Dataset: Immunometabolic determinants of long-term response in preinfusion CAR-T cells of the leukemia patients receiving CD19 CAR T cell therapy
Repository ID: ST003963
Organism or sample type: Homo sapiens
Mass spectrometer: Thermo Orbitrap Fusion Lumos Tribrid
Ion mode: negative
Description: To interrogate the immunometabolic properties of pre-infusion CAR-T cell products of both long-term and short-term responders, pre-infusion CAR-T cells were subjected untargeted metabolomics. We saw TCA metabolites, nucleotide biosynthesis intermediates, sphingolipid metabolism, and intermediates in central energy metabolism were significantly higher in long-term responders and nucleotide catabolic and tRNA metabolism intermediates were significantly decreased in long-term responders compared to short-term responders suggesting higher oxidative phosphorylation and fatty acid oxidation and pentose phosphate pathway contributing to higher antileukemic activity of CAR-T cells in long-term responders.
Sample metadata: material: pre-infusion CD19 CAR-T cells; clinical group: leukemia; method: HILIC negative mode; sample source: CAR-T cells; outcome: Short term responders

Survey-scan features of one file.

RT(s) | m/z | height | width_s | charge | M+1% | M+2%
210 | 184.061 | 3.8e4 | 88 | - | - | -
211 | 122.084 | 2.1e5 | 7 | - | - | -
211 | 258.921 | 5.0e4 | 40 | - | - | -
211 | 202.044 | 7.0e4 | 9 | - | - | -
213 | 121.030 | 3.4e5 | 4 | - | - | -
213 | 115.040 | 3.4e5 | 6 | - | - | -
213 | 122.084 | 2.3e5 | 11 | - | - | -
213 | 137.991 | 3.4e4 | 53 | - | - | -
214 | 336.899 | 5.2e4 | 33 | - | - | -
214 | 339.927 | 4.6e4 | 29 | - | - | -
214 | 142.020 | 3.3e4 | 120 | - | - | -
214 | 251.148 | 3.7e4 | 143 | - | - | -
215 | 243.124 | 3.3e4 | 101 | - | - | -
215 | 268.942 | 3.0e4 | 78 | - | - | -
216 | 265.075 | 1.7e5 | 162 | - | - | -
216 | 255.197 | 3.9e4 | 105 | - | - | -
217 | 202.476 | 6.6e4 | 4 | - | - | -
217 | 97.066 | 6.2e4 | 84 | - | - | -
218 | 129.056 | 3.1e5 | 88 | - | - | -
219 | 202.473 | 7.6e4 | 14 | - | - | -
219 | 165.047 | 5.6e4 | 50 | - | - | -
219 | 267.090 | 1.3e5 | 145 | - | - | -
219 | 202.106 | 6.8e4 | 45 | - | - | -
219 | 79.957 | 3.8e4 | 62 | - | - | -
219 | 225.113 | 3.1e4 | 118 | - | - | -
220 | 115.040 | 3.3e5 | 3 | - | - | -
220 | 235.121 | 5.5e4 | 81 | - | - | -
220 | 246.046 | 3.0e4 | 19 | - | - | -
220 | 228.160 | 1.5e5 | 165 | 1 | 14 | -
220 | 202.058 | 1.3e5 | 7 | - | - | -
220 | 198.955 | 9.9e4 | 45 | - | - | -
220 | 276.931 | 5.1e4 | 32 | - | - | -
220 | 300.968 | 5.1e4 | 31 | - | - | -
220 | 268.130 | 4.1e4 | 59 | - | - | -
221 | 138.988 | 1.1e5 | 53 | - | - | -
221 | 125.061 | 3.0e4 | 201 | - | - | -
222 | 115.040 | 3.2e5 | 5 | - | - | -
222 | 105.017 | 3.2e4 | 29 | - | - | -
222 | 94.981 | 3.2e5 | 22 | - | - | -
222 | 202.061 | 2.9e5 | 21 | - | - | -
222 | 92.059 | 1.0e5 | 58 | - | - | -
222 | 85.007 | 4.0e4 | 11 | - | - | -
222 | 202.042 | 3.9e4 | 4 | - | - | -
222 | 227.201 | 3.2e4 | 119 | - | - | -
223 | 273.134 | 4.6e4 | 102 | - | - | -
223 | 202.116 | 3.8e4 | 17 | - | - | -
223 | 180.030 | 3.6e4 | 31 | - | - | -
223 | 333.003 | 3.4e4 | 46 | - | - | -
223 | 175.981 | 3.3e4 | 52 | - | - | -
224 | 202.038 | 4.3e4 | 9 | - | - | -
224 | 93.009 | 2.5e5 | 9 | - | - | -
225 | 202.047 | 5.9e4 | 10 | - | - | -
225 | 229.969 | 3.5e4 | 68 | - | - | -
226 | 229.108 | 3.4e4 | 86 | - | - | -
227 | 201.352 | 6.0e4 | 8 | - | - | -
227 | 202.809 | 5.5e4 | 8 | - | - | -
227 | 295.085 | 3.9e4 | 74 | - | - | -
227 | 241.144 | 3.6e4 | 185 | - | - | -
227 | 215.129 | 3.5e4 | 129 | - | - | -
228 | 224.093 | 3.9e4 | 96 | - | - | -
228 | 121.029 | 3.4e5 | 24 | - | - | -
229 | 293.003 | 4.0e4 | 117 | - | - | -
229 | 267.934 | 5.2e4 | 43 | - | - | -
230 | 220.147 | 5.4e4 | 73 | - | - | -
231 | 166.994 | 6.4e4 | 317 | - | - | -
231 | 281.983 | 4.8e4 | 38 | - | - | -
231 | 201.686 | 7.3e4 | 10 | - | - | -
232 | 116.934 | 1.7e5 | 8 | - | - | -
232 | 202.099 | 1.3e5 | 10 | - | - | -
232 | 232.975 | 1.2e5 | 68 | - | - | -
232 | 170.833 | 3.3e4 | 29 | - | - | -
233 | 299.150 | 3.2e4 | 92 | - | - | -
234 | 292.992 | 3.7e4 | 47 | - | - | -
234 | 197.853 | 3.0e4 | 29 | - | - | -
235 | 93.009 | 2.4e5 | 5 | - | - | -
235 | 260.997 | 3.2e4 | 129 | - | - | -
235 | 405.892 | 3.1e4 | 34 | - | - | -
236 | 474.964 | 8.3e4 | 155 | - | - | -
236 | 202.043 | 6.4e4 | 5 | - | - | -
236 | 115.040 | 3.2e5 | 12 | - | - | -
236 | 202.057 | 1.7e5 | 3 | - | - | -
236 | 202.474 | 9.0e4 | 15 | - | - | -
236 | 279.376 | 3.3e4 | 232 | - | - | -
237 | 202.038 | 6.1e4 | 10 | - | - | -
237 | 178.293 | 3.8e4 | 9 | - | - | -
237 | 133.051 | 6.3e4 | 104 | - | - | -
238 | 202.109 | 4.6e4 | 17 | - | - | -
238 | 85.006 | 4.0e4 | 5 | - | - | -
239 | 93.009 | 2.5e5 | 46 | - | - | -
239 | 94.981 | 3.1e5 | 26 | - | - | -
239 | 143.071 | 1.9e5 | 66 | - | - | -
239 | 202.096 | 1.7e5 | 38 | - | - | -
239 | 257.939 | 8.2e4 | 44 | - | - | -
239 | 202.112 | 6.2e4 | 3 | - | - | -
239 | 243.160 | 5.1e4 | 156 | - | - | -
239 | 226.978 | 3.1e4 | 18 | - | - | -
240 | 201.683 | 1.2e5 | 4 | - | - | -
240 | 199.171 | 3.6e4 | 111 | - | - | -
241 | 115.040 | 3.4e5 | 10 | - | - | -
241 | 403.895 | 4.0e4 | 21 | - | - | -
